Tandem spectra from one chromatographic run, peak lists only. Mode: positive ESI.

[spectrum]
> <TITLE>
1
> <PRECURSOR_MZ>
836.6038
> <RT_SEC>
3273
      m/e    I(rel)
 651.5400      1000
 184.0568       430
 185.0487       114
 186.1210        34

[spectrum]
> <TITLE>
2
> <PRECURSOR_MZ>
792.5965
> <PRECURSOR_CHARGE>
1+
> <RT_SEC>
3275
      m/e    I(rel)
 651.5964      1000
 184.0730       380
 607.6547       193
 606.6915        44

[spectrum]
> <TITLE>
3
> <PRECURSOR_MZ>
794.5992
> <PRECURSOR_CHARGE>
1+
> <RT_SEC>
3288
      m/e    I(rel)
 184.0224      1000
 735.5206       346
 185.0202       182
 653.5734       102
 611.5142        67
 186.0679        38

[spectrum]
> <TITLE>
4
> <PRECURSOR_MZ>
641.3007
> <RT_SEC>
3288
      m/e    I(rel)
 309.2786      1000
 585.3257       290
 529.2625       202
 528.2577        87
 333.3265        59
  95.0854        54
 340.0063        53
 364.1754        50
 473.1983        46
 109.1009        45
 584.3224        45
 121.1008        31
 365.1789        31
  97.1009        31
 363.1718        30

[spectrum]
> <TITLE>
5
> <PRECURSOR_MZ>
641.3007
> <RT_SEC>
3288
      m/e    I(rel)
 585.4197      1000
 309.3007       576
 624.3539       513
 623.6825       369
 267.2283       330
 584.4570       232
 622.6973       191
 340.0522       110
 529.3423        93
 333.4022        60
 528.3317        47
 420.3107        33
 421.2935        32

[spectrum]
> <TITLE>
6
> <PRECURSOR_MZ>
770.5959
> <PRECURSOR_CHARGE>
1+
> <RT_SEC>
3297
      m/e    I(rel)
 184.0408      1000
 727.4636       399
 184.9993       252
 186.0097       103
 629.4877        74
 647.4690        40

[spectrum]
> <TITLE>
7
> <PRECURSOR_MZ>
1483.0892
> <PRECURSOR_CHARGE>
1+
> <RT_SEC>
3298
      m/e    I(rel)
 735.5864      1000
 748.6951       814
 747.6726       791
 767.6246       737
 766.7213       655
 734.6993       576
 716.6762       562
 736.5891       512
 746.7380       444
 717.6608       423
 749.7016       362
 737.6213       264
1424.1949       234
1483.0839       159
 750.7656       139
 730.7698       109
 930.9584       102
 762.8619        83
 763.6929        75
 931.6228        75
 760.7936        51
1115.6582        50
 890.7582        49
 780.8263        49
 919.8440        48
 872.6479        45
1422.9701        43
 781.7099        41
 761.6819        41
 950.9612        38
 480.6793        33

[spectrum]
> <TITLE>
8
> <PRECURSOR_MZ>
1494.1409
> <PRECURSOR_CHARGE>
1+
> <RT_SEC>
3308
      m/e    I(rel)
 760.5980      1000
 734.5907       915
 748.5980       135
 774.6116       132
 917.6429        60
1435.0343        51
 943.6971        50
 761.5807        31
 735.5691        30

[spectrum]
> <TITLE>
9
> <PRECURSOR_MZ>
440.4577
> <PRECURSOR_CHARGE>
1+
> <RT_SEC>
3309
      m/e    I(rel)
 422.4465      1000
 384.1933       195
 366.3961       116
 423.4011        39

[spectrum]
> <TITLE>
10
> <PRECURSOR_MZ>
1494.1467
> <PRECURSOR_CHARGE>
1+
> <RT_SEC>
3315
      m/e    I(rel)
 184.0734      1000
 185.0770       138
 124.9998       129
  98.9840        52
 186.0776        43

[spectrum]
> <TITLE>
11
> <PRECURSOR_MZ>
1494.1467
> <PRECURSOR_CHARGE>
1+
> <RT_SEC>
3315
      m/e    I(rel)
 761.6318      1000
 735.6029       850
 762.6096       556
 760.6504       528
 734.6437       525
 736.5668       472
 775.6599       138
 749.6159       128
1437.0574        91
 776.6418        76
 774.6349        76
 748.6308        74
 750.6390        67
 944.6564        57
 945.6642        43
 918.6844        41
 919.6361        38

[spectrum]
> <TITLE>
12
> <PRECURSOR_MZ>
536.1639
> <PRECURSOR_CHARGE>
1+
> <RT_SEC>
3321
      m/e    I(rel)
 281.0509      1000
 299.0616       734
 415.0365       526
 149.0448       485
 344.9763       171
 341.0177       151
 221.0844       137
 359.0284       127
 147.0656       126
 326.9657       116
 223.0636       103
 167.0553        67
 239.0948        42
 225.0429        36

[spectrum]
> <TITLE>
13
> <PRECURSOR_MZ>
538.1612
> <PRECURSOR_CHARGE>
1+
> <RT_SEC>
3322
      m/e    I(rel)
 283.0483      1000
 417.0348       921
 281.0510       821
 301.0590       807
 149.0449       804
 299.0616       684
 282.0515       386
 300.0623       324
 346.9736       256
 151.0415       219
 147.0657       212
 343.0157       176
 416.0369       173
 361.0266       166
 328.9627       165
 221.0844       164
 415.0363       128
 167.0554       119
 344.9768       106
 223.0663       105
 150.0437       100
 225.0590        87
 341.0179        78
 345.9752        68
 505.1044        68
 359.0289        60
 326.9651        57
 357.0680        53
 327.9659        51
 239.0941        46
 342.0172        46
 222.0849        41
 224.0640        41
 360.0280        31

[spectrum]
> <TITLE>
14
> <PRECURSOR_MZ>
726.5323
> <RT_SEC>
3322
      m/e    I(rel)
 365.2972      1000
 364.3181       776
 366.2905       513
 708.6172       331
 362.3213       307
 363.3195       204
 361.3094       186
 707.6379        86
 585.6393        70

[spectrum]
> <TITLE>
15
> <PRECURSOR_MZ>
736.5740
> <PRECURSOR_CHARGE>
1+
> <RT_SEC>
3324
      m/e    I(rel)
 184.0733      1000
 185.0768       248
 186.0775       103

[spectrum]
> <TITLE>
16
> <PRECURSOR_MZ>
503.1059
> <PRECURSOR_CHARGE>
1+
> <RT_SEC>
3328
      m/e    I(rel)
 149.0448      1000
 281.0509       868
 299.0616       668
 415.0364       507
 344.9763       409
 147.0656       282
 326.9656       279
 221.0844       268
 341.0179       218
 359.0281       177
 167.0553       144
 239.0949        99

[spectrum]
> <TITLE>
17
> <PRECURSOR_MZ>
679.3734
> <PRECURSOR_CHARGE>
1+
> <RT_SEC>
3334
      m/e    I(rel)
 323.3357      1000
 662.2629       917
 322.0443       442
 623.5198       181
 660.4218        41
 567.3772        34

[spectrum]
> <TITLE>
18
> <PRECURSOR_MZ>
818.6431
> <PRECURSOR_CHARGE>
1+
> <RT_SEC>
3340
      m/e    I(rel)
 184.0464      1000
 677.5737       772
 633.6143       366
 760.6391       192
 759.6044       125
 552.4220        93
 632.8286        36

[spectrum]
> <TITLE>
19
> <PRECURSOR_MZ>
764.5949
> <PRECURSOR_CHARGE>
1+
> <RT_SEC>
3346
      m/e    I(rel)
 184.0734      1000
 186.0777       471
 185.0770       415
 187.0812        95
 124.9996        37

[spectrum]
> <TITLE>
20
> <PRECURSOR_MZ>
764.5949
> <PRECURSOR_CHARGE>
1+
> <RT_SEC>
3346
      m/e    I(rel)
 184.0569      1000
 186.0582       558
 185.0961       555
 187.0670       132
 579.7880        50
 623.6404        49

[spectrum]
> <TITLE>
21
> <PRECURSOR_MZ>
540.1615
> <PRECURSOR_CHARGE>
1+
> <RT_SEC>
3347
      m/e    I(rel)
 283.0485      1000
 301.0589       943
 419.0325       756
 149.0449       751
 151.0414       465
 285.0455       425
 284.0487       385
 303.0562       377
 281.0515       363
 302.0594       325
 282.0514       313
 299.0614       229
 417.0345       226
 346.9739       218
 300.0622       212
 418.0349       210
 150.0440       206
 223.0806       182
 348.9723       172
 147.0654       160
 345.0114       141
 361.0256       140
 343.0158       135
 328.9628       125
 330.9603       125
 167.0553       124
 347.9732       119
 522.5619       109
 225.0602       107
 149.0622        99
 363.0253        93
 221.0846        69
 521.5457        69
 169.0529        69
 329.9654        69
 268.2993        60

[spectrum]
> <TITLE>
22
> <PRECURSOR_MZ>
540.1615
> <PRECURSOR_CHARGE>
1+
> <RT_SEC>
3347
      m/e    I(rel)
 523.0804      1000
 507.0809       325
 283.0408        80
 521.6364        38
 284.0955        34
 285.0516        31

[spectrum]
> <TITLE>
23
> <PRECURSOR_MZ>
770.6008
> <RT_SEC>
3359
      m/e    I(rel)
 184.0567      1000
 629.5511       396
 185.0379       116
 628.5732        64
 711.4959        34
 186.0227        31

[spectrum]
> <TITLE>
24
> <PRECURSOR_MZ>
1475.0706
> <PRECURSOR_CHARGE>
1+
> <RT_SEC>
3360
      m/e    I(rel)
 750.6577      1000
 751.7392       888
 732.8392       504
 688.8707       374
 724.6747       372
 768.6706       350
 584.5366       345
 390.4616       333
 725.7078       324
 707.8217       309
1457.3455       288
 362.3453       271
 947.9276       228
 952.3837       226
1055.6320       208
1458.3693       169
 769.7508       169
 361.4299       169
1264.3014       167
 915.0251       158
 387.1175       130
 788.7833       120
 944.7863       115
 706.8533       107
 974.0377        86
 364.1666        78
 770.5320        73
 388.3653        67
 757.6976        56
 733.6178        55
 884.8005        55

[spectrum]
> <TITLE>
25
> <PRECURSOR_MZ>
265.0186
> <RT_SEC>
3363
      m/e    I(rel)
 265.0198      1000
 248.9862         8

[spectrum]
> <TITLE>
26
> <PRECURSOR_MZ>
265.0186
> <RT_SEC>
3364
      m/e    I(rel)
  95.1341      1000
 125.1531       672
 191.1944       646
 177.2200       639
 187.1008       536
 137.1444       492
 141.1534       454
 169.0086       298
 232.9238       276
 218.1407       269

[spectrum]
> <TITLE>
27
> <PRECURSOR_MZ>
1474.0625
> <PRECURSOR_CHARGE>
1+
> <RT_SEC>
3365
      m/e    I(rel)
 750.6995      1000
 706.6923       936
 768.6873       656
 972.8241       448
 724.6013       428
 732.5668       285
1110.9473       213
 889.8903       199
 361.3392       190
 720.5376       179
 654.6204       175
 705.8263       175
 787.1030       151
 766.5986       141
 423.4858       133
 364.2726       132
 387.2850       127
 688.9021       125
 739.7485       122
 760.8575       104
 824.8228        97
1414.9624        96
 704.9769        92
 869.5083        87
1428.1927        83
 871.6968        73
1159.9174        70
 609.5555        62
 762.8810        59
 596.4340        55
 870.5662        47
 744.7017        45
1430.5929        40
 782.6952        39

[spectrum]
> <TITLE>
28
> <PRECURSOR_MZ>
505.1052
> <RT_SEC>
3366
      m/e    I(rel)
 417.0348      1000
 149.0449       973
 283.0478       672
 445.2714       513
 281.0513       500
 301.0588       413
 299.0617       339
 265.2712       317
 346.9732       300
 151.0411       291
 147.0653       203
 282.0522       184
 184.0732       179
 221.0851       167
 343.0146       167
 300.0618       163
 328.9633       144
 416.0364       135
 223.0807       134
 167.0554       131
 266.2759       130
 123.1167       121
 239.0942       109
 361.0252       100
 264.2691        91
 415.0371        86
 446.2717        86
 344.9752        85
 497.7907        70
 150.0444        69
 173.2239        59
 369.0446        59
 362.3919        55
 101.9839        55
 118.0215        54
 196.0529        54

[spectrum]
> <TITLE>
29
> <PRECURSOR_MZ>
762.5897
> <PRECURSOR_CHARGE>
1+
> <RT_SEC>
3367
      m/e    I(rel)
 184.0867      1000
 185.0965       272
 186.1055       110

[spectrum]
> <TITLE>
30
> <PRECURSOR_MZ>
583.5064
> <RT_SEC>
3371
      m/e    I(rel)
 527.4216      1000
 279.2719       229
 565.5688       139
 471.3428        78
 269.2228        43
 491.5590        42
 285.2835        32

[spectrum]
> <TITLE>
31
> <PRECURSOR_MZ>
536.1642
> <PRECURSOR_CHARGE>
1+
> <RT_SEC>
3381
      m/e    I(rel)
 281.0509      1000
 299.0616       772
 415.0364       533
 149.0448       506
 344.9763       170
 341.0175       158
 221.0843       141
 147.0656       139
 326.9656       117
 359.0283       115
 223.0636       108
 167.0553        62
 239.0949        53
 503.1068        34
 225.0429        32
 355.0701        31

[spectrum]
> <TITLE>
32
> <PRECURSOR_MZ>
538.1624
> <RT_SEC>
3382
      m/e    I(rel)
 417.0346      1000
 283.0481       934
 281.0508       791
 301.0587       729
 149.0447       645
 299.0613       636
 282.0512       371
 300.0619       278
 343.0146       193
 147.0657       177
 346.9733       168
 416.0368       161
 151.0415       156
 221.0846       144
 415.0363       136
 505.1052       136
 361.0262       130
 223.0647       101
 167.0553       100
 328.9626        84
 150.0436        83
 341.0154        73
 344.9763        62
 359.0283        61
 225.0589        60
 342.0205        48
 224.0632        44
 326.9636        43
 222.0854        40
 327.9661        39
 360.0289        39
 345.9748        37
 239.0950        36
 241.0909        35
 148.0644        33

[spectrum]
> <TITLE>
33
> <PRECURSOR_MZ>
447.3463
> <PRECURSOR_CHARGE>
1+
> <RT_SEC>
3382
      m/e    I(rel)
 289.1335      1000
 141.0742       983
 307.1794       384
  85.0893       312
  99.0995       249
 149.0085        66

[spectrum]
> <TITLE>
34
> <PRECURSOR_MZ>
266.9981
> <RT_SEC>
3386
      m/e    I(rel)
 259.1447      1000

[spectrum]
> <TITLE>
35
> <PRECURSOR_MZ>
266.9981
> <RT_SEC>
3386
      m/e    I(rel)
 249.1627      1000
 231.1876       377
 169.1384       287
 209.1862       230
 211.1895       158
 225.2772       131
 183.1613       129
 139.1204        91
 127.1408        71
 179.2160        69
 185.1936        66
 177.1851        59
 235.2152        59
 152.1757        55
  95.1002        42
 163.0965        41
 187.0592        35
 213.1905        34

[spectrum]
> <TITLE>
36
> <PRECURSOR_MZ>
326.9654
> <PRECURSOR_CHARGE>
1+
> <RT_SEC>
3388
      m/e    I(rel)
 326.9657      1000
 311.9413        12

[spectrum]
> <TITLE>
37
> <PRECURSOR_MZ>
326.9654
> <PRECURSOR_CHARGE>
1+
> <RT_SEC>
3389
      m/e    I(rel)
 251.0998      1000
 309.3616       375
 271.2278       298
 253.2162       159
 310.2966       152
 175.1153       119
 225.2390        92
 267.2824        86
 227.1931        72
 283.1051        65
 284.3313        63
 251.9680        60
 285.1956        58
 191.0614        58
 189.1509        58
 239.8383        55
 268.2440        46
 200.2428        45
 295.3174        42
 133.1455        40
 219.2069        38
 154.8694        36
 224.2285        35

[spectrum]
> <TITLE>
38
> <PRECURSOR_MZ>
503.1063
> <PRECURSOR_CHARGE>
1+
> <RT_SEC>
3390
      m/e    I(rel)
 264.2683      1000
 149.0449       650
 281.0509       523
 299.0616       389
 415.0364       308
 344.9763       224
 265.2721       185
 376.3204       182
 221.0842       169
 326.9663       150
 147.0658       147
 236.2008       138
 341.0181       118
 359.0284        99
 167.0559        70
 110.0601        61
 239.0949        55
 377.3260        32

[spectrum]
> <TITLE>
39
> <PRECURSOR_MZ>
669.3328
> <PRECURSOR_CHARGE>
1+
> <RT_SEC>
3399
      m/e    I(rel)
 652.2930      1000
 295.2628      1000
 339.9836       342
 651.4069       170
 277.2606       128
 650.2255        32

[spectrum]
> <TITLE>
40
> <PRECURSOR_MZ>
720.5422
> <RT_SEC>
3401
      m/e    I(rel)
 579.5516      1000
 184.0638       869
 578.6207       221
 185.0447       132
 577.5576        89
 479.3742        37
 186.0231        35

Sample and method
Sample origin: Homo sapiens
MS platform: LTQ Orbitrap Velos
Preparation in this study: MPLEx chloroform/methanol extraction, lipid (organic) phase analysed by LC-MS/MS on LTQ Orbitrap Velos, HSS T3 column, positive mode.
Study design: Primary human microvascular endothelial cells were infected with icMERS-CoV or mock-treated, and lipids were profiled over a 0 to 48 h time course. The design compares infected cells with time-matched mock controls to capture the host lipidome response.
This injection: treatment: icMERS-CoV infection; material: primary human microvascular endothelial cells; method: lipidomics, positive mode, HSS T3 column, LTQ Orbitrap Velos; extract: MPLEx chloroform phase (lipids); time: 24 h
Title: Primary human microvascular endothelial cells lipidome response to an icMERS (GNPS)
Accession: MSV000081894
